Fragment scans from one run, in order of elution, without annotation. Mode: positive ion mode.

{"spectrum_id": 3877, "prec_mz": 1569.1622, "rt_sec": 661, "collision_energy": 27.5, "data": {"146.982": 16, "184.074": 100, "185.078": 5, "599.503": 9, "600.511": 5, "625.518": 16, "626.529": 6, "723.498": 4, "724.501": 4, "749.517": 4, "750.516": 4, "782.573": 4, "808.585": 4, "809.586": 4, "937.607": 4, "1060.875": 3}}

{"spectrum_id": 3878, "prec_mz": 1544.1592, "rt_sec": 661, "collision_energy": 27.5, "data": {"184.074": 100, "363.279": 3, "414.463": 3, "506.540": 3, "953.381": 4}}

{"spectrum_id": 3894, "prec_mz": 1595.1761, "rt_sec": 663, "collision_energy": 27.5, "data": {"146.982": 52, "184.074": 100, "198.090": 10, "465.240": 3, "603.537": 18, "604.539": 14, "625.518": 74, "626.522": 44, "749.512": 36, "750.515": 25, "808.585": 31, "809.588": 26}}

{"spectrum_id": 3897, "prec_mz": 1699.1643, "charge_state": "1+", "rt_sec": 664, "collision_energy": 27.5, "data": {"125.000": 3, "146.982": 12, "184.074": 100, "604.544": 3, "625.518": 9, "626.525": 11, "627.525": 3, "749.510": 4, "750.516": 7, "808.589": 5, "809.596": 5, "810.598": 5}}

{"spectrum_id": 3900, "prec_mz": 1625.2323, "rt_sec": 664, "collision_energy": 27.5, "data": {"125.000": 3, "184.074": 100, "185.077": 12, "198.089": 6, "292.466": 3, "502.335": 5, "503.337": 4, "650.396": 3, "787.591": 3}}

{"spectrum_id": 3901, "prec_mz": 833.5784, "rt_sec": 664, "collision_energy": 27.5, "data": {"86.097": 30, "91.949": 14, "91.955": 12, "146.982": 100, "154.139": 6, "184.074": 33, "255.745": 6, "299.190": 7, "341.304": 7, "509.263": 7, "628.537": 10, "649.518": 7, "650.522": 98, "774.501": 10}}

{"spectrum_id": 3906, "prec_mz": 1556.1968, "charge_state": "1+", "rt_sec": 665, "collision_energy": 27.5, "data": {"184.074": 100, "320.138": 4, "411.787": 4, "482.677": 4, "886.415": 4, "1054.023": 4}}

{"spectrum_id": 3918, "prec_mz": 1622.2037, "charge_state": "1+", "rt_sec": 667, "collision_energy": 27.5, "data": {"184.074": 100}}

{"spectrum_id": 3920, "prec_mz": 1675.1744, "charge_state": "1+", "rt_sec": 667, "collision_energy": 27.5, "data": {"125.000": 4, "184.074": 100, "185.077": 5}}

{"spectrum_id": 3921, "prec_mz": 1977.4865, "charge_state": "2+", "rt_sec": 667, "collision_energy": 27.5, "data": {"502.332": 4, "506.362": 3, "603.538": 13, "604.541": 5, "625.518": 60, "626.522": 27, "749.512": 55, "750.515": 25, "751.516": 5, "786.603": 54, "787.606": 23, "788.615": 4, "800.619": 7, "808.585": 100, "809.588": 48, "810.596": 12, "1572.202": 11, "1573.200": 8, "1594.183": 7, "1595.197": 7, "1596.173": 6}}

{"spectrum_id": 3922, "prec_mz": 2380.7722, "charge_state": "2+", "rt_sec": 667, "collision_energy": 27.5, "data": {"603.536": 11, "604.541": 3, "625.518": 55, "626.520": 11, "749.512": 52, "750.517": 12, "786.600": 5, "800.620": 5, "808.585": 100, "809.588": 26, "1594.187": 11, "1595.180": 6}}

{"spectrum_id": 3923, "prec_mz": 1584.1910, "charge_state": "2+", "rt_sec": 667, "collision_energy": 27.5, "data": {"465.236": 3, "502.331": 17, "503.335": 4, "506.365": 8, "603.538": 23, "604.541": 9, "625.519": 85, "626.522": 36, "627.521": 3, "749.379": 4, "749.511": 68, "750.513": 31, "786.603": 42, "787.605": 20, "808.585": 100, "809.587": 48, "810.597": 8, "1572.204": 5, "1573.220": 7, "1584.192": 7, "1594.178": 3, "1595.180": 4}}

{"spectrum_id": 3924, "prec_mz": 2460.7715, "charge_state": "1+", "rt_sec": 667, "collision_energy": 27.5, "data": {"184.074": 100, "786.602": 11}}

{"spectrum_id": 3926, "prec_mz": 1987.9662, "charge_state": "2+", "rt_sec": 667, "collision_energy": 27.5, "data": {"603.538": 15, "604.541": 3, "625.519": 72, "626.522": 19, "749.512": 69, "750.513": 17, "800.619": 4, "808.585": 100, "809.590": 26, "810.595": 5, "1594.194": 8, "1595.176": 4}}

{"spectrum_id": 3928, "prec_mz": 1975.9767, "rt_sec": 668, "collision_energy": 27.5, "data": {"146.982": 12, "184.074": 100, "198.089": 5, "507.243": 4, "603.536": 10, "625.520": 30, "626.523": 4, "749.512": 20, "786.606": 7, "808.586": 22, "809.592": 3}}

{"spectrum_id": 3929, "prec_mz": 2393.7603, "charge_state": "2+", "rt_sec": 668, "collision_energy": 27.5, "data": {"603.537": 15, "604.546": 5, "625.521": 57, "626.524": 22, "649.520": 14, "668.816": 5, "749.513": 55, "750.514": 22, "751.509": 7, "773.507": 8, "786.601": 8, "800.628": 7, "808.586": 100, "809.588": 42, "832.587": 12, "833.589": 7, "834.600": 8, "1429.115": 5, "1594.189": 7, "1595.186": 6}}

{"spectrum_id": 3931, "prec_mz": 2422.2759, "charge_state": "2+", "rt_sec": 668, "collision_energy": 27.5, "data": {"388.132": 12, "507.497": 15, "603.547": 14, "625.521": 42, "749.512": 25, "750.513": 19, "786.597": 57, "787.607": 25, "799.073": 14, "808.585": 100, "809.587": 42, "2195.185": 18, "3777.248": 19, "3949.529": 18, "4067.012": 21, "4213.514": 19}}

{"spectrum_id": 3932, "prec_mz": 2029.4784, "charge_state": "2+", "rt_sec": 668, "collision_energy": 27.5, "data": {"401.525": 10, "603.532": 11, "625.519": 60, "626.524": 24, "627.516": 11, "749.513": 45, "750.518": 32, "786.608": 35, "787.603": 30, "808.587": 100, "809.586": 49, "810.604": 17, "2039.111": 15}}

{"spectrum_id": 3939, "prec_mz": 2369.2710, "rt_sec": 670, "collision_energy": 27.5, "data": {"184.074": 100, "198.090": 5, "603.536": 6, "625.518": 24, "626.527": 5, "749.512": 17, "750.522": 4, "786.605": 11, "787.611": 5, "808.585": 25, "809.595": 4}}

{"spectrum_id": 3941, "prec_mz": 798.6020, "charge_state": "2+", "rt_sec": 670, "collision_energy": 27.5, "data": {"184.074": 100}}

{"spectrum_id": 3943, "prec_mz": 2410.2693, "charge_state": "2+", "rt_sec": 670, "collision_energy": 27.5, "data": {"420.593": 10, "439.491": 11, "520.231": 11, "625.517": 12, "665.363": 11, "786.605": 100, "787.609": 27, "913.673": 13, "1168.535": 12, "1572.192": 30, "1573.198": 23, "2344.409": 15, "3161.646": 16, "3512.887": 18}}

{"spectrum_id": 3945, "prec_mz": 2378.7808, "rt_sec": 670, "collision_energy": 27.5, "data": {"184.074": 100, "185.077": 5, "198.090": 23, "502.331": 27, "503.336": 6, "506.361": 24, "507.366": 6, "603.538": 14, "604.542": 6, "625.526": 20, "663.444": 9, "749.514": 14, "750.515": 7, "786.604": 8, "806.083": 7, "808.589": 15, "809.592": 6, "824.549": 8, "825.566": 6, "1198.383": 6, "1198.877": 15, "1199.379": 13}}

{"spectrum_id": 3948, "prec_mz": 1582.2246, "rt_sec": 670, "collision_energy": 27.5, "data": {"146.982": 6, "184.074": 100, "209.307": 3, "240.325": 4, "279.866": 3, "301.828": 3, "342.682": 3, "472.259": 4, "625.519": 5, "1125.971": 5}}

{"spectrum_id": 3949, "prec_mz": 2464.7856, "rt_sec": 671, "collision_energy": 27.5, "data": {"184.074": 100, "185.078": 10, "235.118": 3, "243.888": 3, "259.846": 3, "265.478": 3, "277.798": 3, "528.966": 5, "787.608": 5, "2189.520": 5}}

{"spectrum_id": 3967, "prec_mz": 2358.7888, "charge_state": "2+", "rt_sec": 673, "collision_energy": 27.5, "data": {"786.603": 100, "787.608": 20, "800.621": 6, "808.594": 3, "1572.201": 27, "1573.197": 13}}

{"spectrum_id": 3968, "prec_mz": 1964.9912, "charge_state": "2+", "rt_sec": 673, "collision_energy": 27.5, "data": {"786.603": 100, "787.606": 34, "788.615": 3, "800.621": 4, "1572.205": 19, "1573.204": 17, "1574.194": 4}}

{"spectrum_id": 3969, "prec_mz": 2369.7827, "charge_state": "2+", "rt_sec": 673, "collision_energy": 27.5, "data": {"603.539": 8, "625.518": 47, "626.524": 12, "749.512": 48, "750.517": 15, "751.522": 3, "786.604": 38, "787.609": 12, "800.622": 8, "808.586": 100, "809.588": 32, "810.597": 4, "1572.200": 8, "1573.199": 4, "1594.190": 15, "1595.187": 8}}

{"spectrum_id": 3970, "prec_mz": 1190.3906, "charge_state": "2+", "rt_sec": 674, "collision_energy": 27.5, "data": {"184.074": 100, "185.078": 3, "603.539": 8, "625.519": 29, "626.524": 9, "749.512": 18, "750.515": 9, "786.604": 11, "808.583": 24, "809.586": 9, "1540.613": 4}}

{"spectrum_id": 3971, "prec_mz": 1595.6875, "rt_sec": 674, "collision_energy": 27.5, "data": {"146.982": 77, "184.074": 71, "198.090": 12, "465.239": 5, "603.537": 27, "604.540": 20, "625.518": 100, "626.522": 70, "627.526": 6, "749.512": 52, "750.514": 40, "808.585": 41, "809.588": 40, "810.593": 5}}

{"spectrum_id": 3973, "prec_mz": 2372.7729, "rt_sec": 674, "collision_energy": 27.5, "data": {"184.074": 100, "185.077": 7, "198.090": 5, "603.539": 4, "625.518": 15, "626.521": 9, "749.512": 12, "750.517": 7, "786.603": 7, "787.602": 4, "808.585": 15, "809.590": 9, "810.598": 4}}

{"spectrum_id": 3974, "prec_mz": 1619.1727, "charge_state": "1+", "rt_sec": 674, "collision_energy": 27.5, "data": {"141.986": 19, "146.982": 64, "147.370": 21, "171.303": 21, "178.902": 29, "180.014": 26, "182.961": 21, "183.439": 22, "184.074": 46, "244.154": 31, "271.215": 34, "625.521": 70, "649.517": 100, "650.528": 56, "653.429": 39, "695.127": 36, "749.521": 52}}

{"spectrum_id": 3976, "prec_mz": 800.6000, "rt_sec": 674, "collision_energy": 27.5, "data": {"91.954": 5, "184.074": 100, "185.078": 15, "186.079": 7, "198.089": 4}}

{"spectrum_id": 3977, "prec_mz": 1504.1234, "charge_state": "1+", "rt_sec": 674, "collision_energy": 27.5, "data": {"125.883": 4, "130.006": 3, "147.483": 3, "149.486": 3, "184.074": 100, "200.869": 5, "236.767": 4, "442.906": 4, "446.384": 4, "944.848": 5}}

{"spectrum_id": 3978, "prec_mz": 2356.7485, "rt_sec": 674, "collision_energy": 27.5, "data": {"184.074": 100, "185.076": 6, "208.971": 6, "298.447": 7, "599.499": 11, "625.521": 17, "626.519": 9, "749.517": 12, "786.609": 9, "808.584": 17}}

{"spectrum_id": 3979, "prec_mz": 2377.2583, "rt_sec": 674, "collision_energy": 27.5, "data": {"184.074": 100, "198.089": 14, "200.744": 6, "506.365": 8, "507.369": 8, "603.537": 10, "625.524": 33, "626.524": 23, "627.517": 9, "749.514": 18, "750.516": 10, "808.591": 29, "809.589": 16, "1198.380": 20}}

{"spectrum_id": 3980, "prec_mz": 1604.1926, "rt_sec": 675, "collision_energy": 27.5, "data": {"139.941": 3, "146.982": 4, "184.074": 100, "192.498": 4, "236.823": 5, "279.812": 4, "367.233": 7, "454.103": 6, "660.892": 6, "675.728": 7, "749.529": 11, "1113.419": 7, "1353.849": 7, "1535.751": 7}}

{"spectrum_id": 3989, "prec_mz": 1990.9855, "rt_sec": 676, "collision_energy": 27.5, "data": {"146.982": 38, "184.074": 100, "185.077": 4, "198.089": 9, "603.537": 16, "604.539": 11, "605.543": 4, "625.518": 59, "626.523": 43, "627.523": 17, "628.531": 4, "651.545": 3, "749.514": 25, "750.514": 21, "751.514": 10, "752.528": 4, "786.600": 3, "808.586": 40, "809.588": 27, "810.592": 12, "811.599": 5}}

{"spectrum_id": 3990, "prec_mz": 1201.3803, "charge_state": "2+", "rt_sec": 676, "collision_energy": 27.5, "data": {"465.240": 4, "603.536": 25, "604.542": 6, "625.518": 100, "626.523": 26, "749.512": 59, "750.517": 18, "808.586": 75, "809.587": 25}}

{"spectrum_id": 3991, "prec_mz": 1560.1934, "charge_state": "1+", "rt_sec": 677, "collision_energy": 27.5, "data": {"184.074": 100, "786.602": 4}}

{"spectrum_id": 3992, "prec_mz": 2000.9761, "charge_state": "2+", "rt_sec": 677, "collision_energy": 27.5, "data": {"465.243": 5, "603.535": 17, "604.543": 6, "625.519": 73, "626.522": 29, "627.532": 6, "649.524": 16, "650.527": 9, "651.537": 8, "749.512": 63, "749.638": 5, "750.516": 27, "751.526": 6, "773.509": 13, "774.518": 6, "775.526": 4, "808.584": 100, "809.589": 50, "810.602": 13, "832.578": 13, "833.593": 9, "834.597": 11}}

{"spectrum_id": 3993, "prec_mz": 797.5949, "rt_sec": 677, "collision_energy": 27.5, "data": {"86.097": 7, "91.948": 9, "91.954": 12, "146.982": 6, "184.074": 100, "185.078": 12}}

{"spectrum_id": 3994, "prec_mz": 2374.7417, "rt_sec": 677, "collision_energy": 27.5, "data": {"184.074": 100, "185.077": 6, "198.090": 8, "369.655": 3, "603.540": 11, "604.543": 5, "625.519": 65, "626.523": 26, "627.529": 10, "749.511": 40, "750.510": 20, "751.523": 7, "786.602": 6, "787.614": 6, "808.584": 48, "809.592": 23, "810.593": 6, "1388.160": 4}}

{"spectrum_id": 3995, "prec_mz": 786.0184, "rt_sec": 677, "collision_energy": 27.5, "data": {"86.097": 4, "184.074": 100}}

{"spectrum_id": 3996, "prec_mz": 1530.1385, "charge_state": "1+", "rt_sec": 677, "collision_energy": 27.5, "data": {"184.074": 100, "512.931": 3, "1163.174": 3, "1388.540": 4}}

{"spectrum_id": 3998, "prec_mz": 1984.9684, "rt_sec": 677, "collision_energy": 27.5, "data": {"137.895": 5, "146.982": 18, "154.649": 5, "157.049": 6, "184.074": 100, "185.077": 9, "198.089": 21, "239.318": 7, "263.644": 7, "310.979": 7, "353.581": 7, "461.733": 8, "502.329": 34, "506.362": 24, "625.521": 21, "749.506": 14, "808.584": 19, "824.561": 13, "896.699": 10, "1198.372": 10, "1198.884": 11}}

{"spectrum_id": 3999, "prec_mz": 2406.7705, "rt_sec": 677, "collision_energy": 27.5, "data": {"184.074": 61, "198.090": 24, "228.336": 10, "385.621": 12, "447.718": 10, "497.314": 11, "603.542": 23, "624.278": 13, "625.519": 100, "626.524": 44, "627.532": 17, "649.518": 22, "650.516": 20, "749.511": 72, "750.515": 26, "808.590": 90, "809.594": 44, "810.592": 20, "990.617": 13, "1568.872": 16, "1744.477": 18, "1752.400": 15}}

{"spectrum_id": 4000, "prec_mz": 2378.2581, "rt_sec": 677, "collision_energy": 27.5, "data": {"184.074": 100, "198.090": 23, "279.262": 5, "285.785": 5, "356.443": 6, "376.817": 6, "461.897": 6, "603.538": 13, "604.549": 8, "625.519": 56, "626.527": 22, "626.650": 8, "749.513": 42, "750.521": 19, "779.373": 7, "786.605": 15, "808.584": 45, "809.593": 22, "810.588": 9, "1010.591": 9, "1199.399": 9, "1524.281": 8}}

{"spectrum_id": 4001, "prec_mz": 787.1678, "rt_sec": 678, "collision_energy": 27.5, "data": {"86.097": 4, "184.074": 100}}

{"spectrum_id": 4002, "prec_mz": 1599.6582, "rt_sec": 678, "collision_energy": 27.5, "data": {"125.000": 4, "184.074": 100, "185.078": 9}}

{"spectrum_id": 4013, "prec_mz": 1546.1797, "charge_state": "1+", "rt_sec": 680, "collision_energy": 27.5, "data": {"125.000": 3, "184.074": 100, "185.078": 6}}

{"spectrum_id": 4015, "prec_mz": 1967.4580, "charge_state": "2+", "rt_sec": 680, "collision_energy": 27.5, "data": {"360.838": 5, "453.118": 6, "603.538": 10, "625.516": 58, "626.525": 12, "749.511": 45, "786.602": 63, "787.606": 41, "788.612": 14, "808.587": 100, "809.593": 22, "1418.803": 7, "1453.359": 7, "1573.186": 10, "1574.188": 12}}

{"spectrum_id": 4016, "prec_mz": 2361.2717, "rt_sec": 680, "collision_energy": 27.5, "data": {"184.074": 100, "185.077": 6, "198.089": 4, "603.538": 4, "625.519": 23, "626.524": 9, "749.507": 14, "750.516": 6, "786.609": 5, "787.604": 5, "808.582": 19, "809.590": 7, "1353.609": 3, "2137.007": 3}}

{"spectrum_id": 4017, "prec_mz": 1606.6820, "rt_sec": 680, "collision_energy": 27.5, "data": {"146.982": 64, "184.074": 84, "185.078": 8, "198.089": 20, "359.150": 8, "448.823": 7, "453.590": 7, "465.240": 9, "603.539": 27, "625.519": 100, "626.524": 18, "637.521": 28, "648.573": 15, "649.521": 27, "749.511": 42, "750.514": 12, "772.560": 11, "773.514": 14, "808.588": 49, "809.588": 12, "832.580": 11, "1444.032": 9}}

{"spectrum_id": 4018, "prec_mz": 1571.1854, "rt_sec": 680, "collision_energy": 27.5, "data": {"184.074": 100, "786.597": 5}}

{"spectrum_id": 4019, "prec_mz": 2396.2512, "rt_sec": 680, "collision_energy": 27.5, "data": {"184.074": 51, "198.089": 13, "401.171": 7, "422.836": 7, "465.240": 9, "603.532": 33, "604.543": 8, "625.518": 100, "626.523": 47, "627.531": 12, "649.519": 17, "652.521": 7, "749.513": 62, "750.518": 24, "751.516": 13, "775.532": 8, "808.301": 8, "808.586": 76, "809.586": 46, "810.594": 12, "1387.694": 9, "1470.613": 10}}

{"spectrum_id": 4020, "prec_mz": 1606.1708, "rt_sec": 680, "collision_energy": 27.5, "data": {"146.982": 66, "184.074": 100, "193.598": 9, "198.090": 11, "250.826": 7, "603.538": 23, "625.517": 80, "626.524": 13, "637.521": 27, "648.575": 12, "649.517": 11, "716.994": 10, "749.513": 44, "808.590": 52}}

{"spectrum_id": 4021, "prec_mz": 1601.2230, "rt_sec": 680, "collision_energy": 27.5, "data": {"125.000": 4, "146.982": 14, "184.074": 100, "185.077": 16, "186.078": 4, "198.090": 3, "462.431": 3, "493.611": 4, "502.332": 5, "625.521": 17, "626.524": 10, "627.537": 4, "637.513": 4, "649.524": 5, "650.531": 5, "749.515": 7, "808.588": 6, "810.113": 4, "1154.000": 4}}

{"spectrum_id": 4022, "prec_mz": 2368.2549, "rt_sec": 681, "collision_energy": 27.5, "data": {"184.074": 100, "193.196": 7, "198.089": 7, "205.951": 7, "217.140": 7, "603.538": 17, "625.517": 60, "626.520": 22, "749.510": 37, "750.520": 22, "808.582": 49, "809.591": 19, "1176.380": 12, "1395.683": 11, "1804.621": 11}}

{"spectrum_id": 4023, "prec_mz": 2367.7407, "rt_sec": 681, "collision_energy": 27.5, "data": {"181.616": 6, "184.074": 100, "198.090": 9, "212.947": 7, "289.767": 6, "597.503": 10, "625.518": 58, "626.523": 19, "749.517": 35, "808.584": 45, "809.590": 16, "1773.577": 11, "1812.861": 13, "1848.025": 11, "1888.388": 11, "2200.745": 14}}

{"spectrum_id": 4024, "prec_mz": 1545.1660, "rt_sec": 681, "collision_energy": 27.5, "data": {"120.763": 3, "181.588": 4, "184.074": 100, "185.076": 4, "197.702": 4, "928.237": 7, "1038.397": 6, "1087.192": 6, "1270.112": 6, "1353.911": 6, "1434.658": 6}}

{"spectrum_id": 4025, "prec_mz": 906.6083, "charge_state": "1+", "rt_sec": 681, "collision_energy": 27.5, "data": {"91.950": 100, "131.828": 31, "317.333": 29, "343.675": 33, "346.388": 28, "654.584": 30}}

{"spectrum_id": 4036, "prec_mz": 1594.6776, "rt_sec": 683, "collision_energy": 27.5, "data": {"146.982": 48, "184.074": 5, "198.090": 5, "465.239": 4, "603.537": 26, "625.519": 100, "626.522": 9, "749.512": 51, "750.514": 5, "808.585": 44, "809.587": 5}}

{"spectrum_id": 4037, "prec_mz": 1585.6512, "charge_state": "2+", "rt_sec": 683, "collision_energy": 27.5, "data": {"221.332": 4, "366.209": 5, "502.333": 8, "503.337": 7, "506.361": 6, "530.058": 5, "603.536": 20, "604.543": 8, "625.518": 82, "626.527": 24, "627.524": 9, "687.174": 5, "749.514": 63, "750.513": 24, "786.609": 27, "787.615": 22, "798.603": 14, "799.611": 10, "808.585": 100, "809.589": 30, "810.605": 10, "1598.142": 9}}

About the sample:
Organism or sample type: Mus musculus
Instrument: Thermo Q Exactive Orbitrap
Treatment: dimethyl fumarate
Medium: linoleic acid-enriched diet
Material: blood plasma
Sample: sample source: Plasma; diet: LA; chromatography: Reversed phase; Thermo Acclaim C30 (150 x 2.1mm,3um)
Dataset: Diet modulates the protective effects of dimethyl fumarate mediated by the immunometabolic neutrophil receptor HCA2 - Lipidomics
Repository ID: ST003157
